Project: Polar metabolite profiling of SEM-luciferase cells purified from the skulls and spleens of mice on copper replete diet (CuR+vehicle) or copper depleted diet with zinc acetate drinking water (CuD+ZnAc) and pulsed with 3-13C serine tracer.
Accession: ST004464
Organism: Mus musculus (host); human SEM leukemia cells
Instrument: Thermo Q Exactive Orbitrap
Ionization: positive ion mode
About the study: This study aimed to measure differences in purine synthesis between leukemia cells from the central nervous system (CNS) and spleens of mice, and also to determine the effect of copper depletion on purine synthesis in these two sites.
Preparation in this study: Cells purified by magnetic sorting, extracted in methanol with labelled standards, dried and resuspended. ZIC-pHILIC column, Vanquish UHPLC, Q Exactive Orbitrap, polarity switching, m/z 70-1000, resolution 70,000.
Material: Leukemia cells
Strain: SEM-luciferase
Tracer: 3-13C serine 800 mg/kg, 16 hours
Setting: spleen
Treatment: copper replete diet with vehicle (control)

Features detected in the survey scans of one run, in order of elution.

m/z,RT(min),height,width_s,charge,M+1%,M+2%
396.177,10.76,1.5e5,30,-,-,-
184.081,10.76,1.3e5,10,-,-,-
200.127,10.76,1.3e5,17,-,-,-
250.087,10.76,1.3e5,27,-,-,-
180.065,10.76,1.2e5,64,-,-,-
358.351,10.76,1.0e5,23,-,-,-
199.032,10.78,6.6e5,14,-,-,-
386.074,10.78,2.0e5,17,-,-,-
870.279,10.78,1.6e5,17,-,-,-
537.004,10.78,1.4e5,27,-,-,-
225.013,10.78,1.3e5,9,-,-,-
429.363,10.78,1.3e5,80,-,-,-
470.085,10.78,1.2e5,7,-,-,-
175.071,10.78,1.1e5,27,-,-,-
424.341,10.78,1.1e5,23,-,-,-
135.080,10.78,1.0e5,58,-,-,-
356.263,10.78,8.9e4,9,-,-,-
375.096,10.80,6.4e5,13,-,-,-
362.103,10.80,2.8e5,14,-,-,-
484.100,10.80,2.0e5,42,-,-,-
472.101,10.80,1.5e5,30,-,-,-
370.033,10.80,1.3e5,31,-,-,-
156.101,10.80,1.2e5,67,-,-,-
319.147,10.80,1.2e5,10,-,-,-
489.332,10.80,1.1e5,23,-,-,-
282.123,10.80,1.0e5,54,-,-,-
104.135,10.82,1.3e5,25,-,-,-
109.101,10.82,9.4e4,44,-,-,-
386.143,10.82,9.2e4,20,-,-,-
294.091,10.82,9.2e4,7,-,-,-
104.111,10.84,1.9e5,21,-,-,-
205.080,10.84,1.5e5,13,-,-,-
172.188,10.84,1.1e5,9,-,-,-
104.113,10.84,1.0e5,12,-,-,-
307.054,10.86,4.1e5,17,-,-,-
205.153,10.86,3.5e5,22,-,-,-
388.126,10.86,1.1e5,9,-,-,-
381.024,10.86,1.0e5,8,-,-,-
345.023,10.88,1.9e5,23,-,-,-
243.068,10.88,1.4e5,24,-,-,-
